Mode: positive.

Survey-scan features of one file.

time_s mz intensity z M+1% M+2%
990 603.512 4.6e1 - - -
990 614.520 3.5e1 - - -
990 129.988 3.3e1 - - -
990 532.434 2.4e1 - - -
990 509.445 2.0e1 - - -
990 691.640 2.0e1 - - -
991 273.158 4.8e1 - - -
991 265.958 4.4e1 - - -
991 556.533 3.2e1 - - -
991 542.519 2.7e1 - - -
991 683.576 2.2e1 - - -
991 182.185 2.1e1 - - -
991 559.345 1.6e1 - - -
991 144.984 7.1e1 - - -
991 536.471 4.9e1 - - -
991 633.554 4.8e1 - - -
991 512.477 3.6e1 - - -
991 696.575 2.8e1 - - -
992 663.606 3.9e1 - - -
992 510.462 3.6e1 - - -
992 146.979 3.3e1 - - -
992 546.449 3.0e1 - - -
992 215.115 3.0e1 - - -
992 586.474 2.8e1 - - -
992 555.514 2.7e1 - - -
992 598.575 2.7e1 - - -
992 471.293 1.9e1 - - -
992 612.603 1.8e1 - - -
992 592.537 7.4e1 - - -
992 568.537 6.9e1 - - -
992 538.493 6.5e1 - - -
992 593.530 5.2e1 - - -
992 609.554 5.2e1 - - -
992 694.643 3.7e1 - - -
992 523.462 2.7e1 - - -
992 573.460 2.3e1 - - -
992 719.658 2.1e1 - - -
993 576.508 6.3e1 - - -
993 653.613 3.1e1 - - -
993 560.473 4.2e1 - - -
993 649.588 3.8e1 - - -
993 544.431 1.5e1 - - -
994 566.527 8.6e1 1 45 -
994 618.544 7.7e1 - - -
994 265.954 3.8e1 - - -
994 629.528 3.3e1 - - -
994 671.566 2.4e1 - - -
994 730.665 2.4e1 - - -
994 645.553 4.7e1 - - -
994 561.456 3.5e1 - - -
994 129.986 2.9e1 - - -
994 427.271 2.8e1 - - -
995 635.571 5.3e1 - - -
995 226.943 4.7e1 - - -
995 441.287 3.8e1 - - -
995 690.607 3.3e1 - - -
995 654.550 2.8e1 - - -
995 496.451 2.7e1 - - -
995 531.402 2.4e1 - - -
995 606.541 8.6e1 1 62 -
995 596.565 6.9e1 - - -
995 610.576 5.3e1 - - -
995 678.621 5.2e1 1 56 -
995 617.527 4.4e1 - - -
995 600.503 3.3e1 - - -
995 505.393 1.4e1 - - -
996 660.583 5.4e1 - - -
996 569.530 3.5e1 - - -
996 670.567 3.2e1 - - -
996 575.479 2.5e1 - - -
996 304.957 2.2e1 - - -
996 602.513 5.0e1 - - -
996 158.965 3.1e1 - - -
997 548.472 4.6e1 - - -
997 688.612 4.4e1 - - -
997 146.984 4.1e1 - - -
997 338.326 2.6e1 - - -
997 535.447 2.6e1 - - -
998 554.517 5.2e1 - - -
998 579.513 4.6e1 - - -
998 597.572 4.4e1 - - -
998 637.592 4.0e1 - - -
998 565.500 3.8e1 - - -
998 563.495 3.5e1 - - -
998 631.544 3.3e1 - - -
998 744.650 2.8e1 - - -
998 103.960 1.9e1 - - -
998 527.506 1.6e1 - - -
998 768.663 1.6e1 - - -
998 537.475 3.4e1 - - -
999 583.548 3.9e1 - - -
999 279.144 7.1e1 - - -
999 648.579 5.7e1 - - -
999 167.034 5.5e1 - - -
999 182.188 4.1e1 - - -
999 645.554 4.0e1 - - -
999 430.891 1.8e1 - - -
1000 720.645 2.8e1 - - -
1000 639.593 2.4e1 - - -
1000 655.530 2.2e1 - - -
1000 688.592 3.8e1 - - -
1000 102.133 2.8e1 - - -
1000 532.443 2.4e1 - - -
1000 547.442 2.2e1 - - -
1000 541.505 2.2e1 - - -
1000 102.078 1.4e1 - - -
1001 634.570 8.0e1 - - -
1001 783.508 5.7e1 1 68 -
1001 215.123 2.7e1 - - -
1001 471.297 1.9e1 - - -
1001 103.958 1.4e1 - - -
1001 657.543 3.4e1 - - -
1001 498.459 2.7e1 - - -
1001 571.441 2.2e1 - - -
1001 112.020 1.4e1 - - -
1001 250.166 1.4e1 - - -
1002 633.553 5.0e1 - - -
1002 593.535 4.8e1 - - -
1002 617.526 4.5e1 - - -
1002 534.462 3.7e1 - - -
1002 553.494 2.8e1 - - -
1002 545.435 2.4e1 - - -
1002 304.964 2.1e1 - - -
1002 343.966 1.3e1 - - -
1002 594.539 7.9e1 - - -
1002 608.566 7.6e1 - - -
1002 576.510 5.8e1 - - -
1002 588.502 4.9e1 - - -
1002 635.578 4.6e1 - - -
1002 631.541 4.5e1 - - -
1002 553.505 3.8e1 - - -
1002 229.139 2.9e1 - - -
1002 539.489 2.8e1 - - -
1002 257.122 1.4e1 - - -
1002 741.630 1.3e1 - - -
1003 620.560 8.5e1 - - -
1003 632.557 7.6e1 - - -
1003 648.594 6.4e1 - - -
1003 548.467 4.9e1 - - -
1003 619.550 4.5e1 - - -
1003 273.160 4.3e1 - - -
1003 551.498 3.8e1 - - -
1003 656.557 3.5e1 - - -
1003 215.117 2.2e1 - - -
1003 937.495 1.5e1 - - -
1003 735.625 1.3e1 - - -
1003 567.519 3.8e1 - - -
1003 659.557 3.6e1 - - -
1003 158.964 3.4e1 - - -
1003 496.437 2.5e1 - - -
1003 527.496 1.5e1 - - -
1004 226.948 5.0e1 - - -
1004 642.549 4.6e1 - - -
1004 546.462 3.1e1 - - -
1004 506.433 2.4e1 - - -
1004 421.321 1.6e1 - - -
1004 622.574 7.9e1 - - -
1004 582.546 7.7e1 - - -
1004 603.514 4.4e1 - - -
1004 704.627 3.7e1 - - -
1004 569.543 3.3e1 - - -
1004 573.461 3.0e1 - - -
1004 587.485 2.7e1 - - -
1004 613.494 2.2e1 - - -
1005 596.565 7.7e1 - - -
1005 550.486 7.6e1 - - -
1005 610.565 5.7e1 - - -
1005 554.514 5.6e1 - - -
1005 630.540 5.2e1 - - -
1005 595.542 5.0e1 - - -
1005 579.505 5.0e1 - - -
1005 672.585 4.3e1 - - -
1005 650.597 7.5e1 - - -
1005 616.532 5.5e1 - - -
1005 575.489 3.4e1 - - -
1005 544.441 2.1e1 - - -
1006 580.529 8.5e1 - - -
1006 536.483 5.1e1 - - -
1006 510.467 4.1e1 - - -
1006 549.477 3.6e1 - - -
1006 643.534 3.4e1 - - -
1006 520.449 2.7e1 - - -
1006 697.607 2.0e1 - - -
1006 605.523 4.9e1 - - -
1006 149.022 3.3e1 - - -
1006 129.988 3.2e1 - - -
1006 621.387 2.7e1 - - -
1006 712.599 2.6e1 - - -
1006 726.644 1.9e1 - - -
1006 124.088 1.7e1 - - -
1007 660.574 5.4e1 - - -
1007 600.510 2.9e1 - - -
1007 523.472 2.6e1 - - -
1007 485.332 1.6e1 - - -
1007 618.539 8.0e1 - - -
1007 537.129 6.1e1 - - -
1007 664.614 5.7e1 - - -
1007 642.531 3.8e1 - - -
1007 612.584 2.9e1 - - -
1007 714.630 2.2e1 - - -
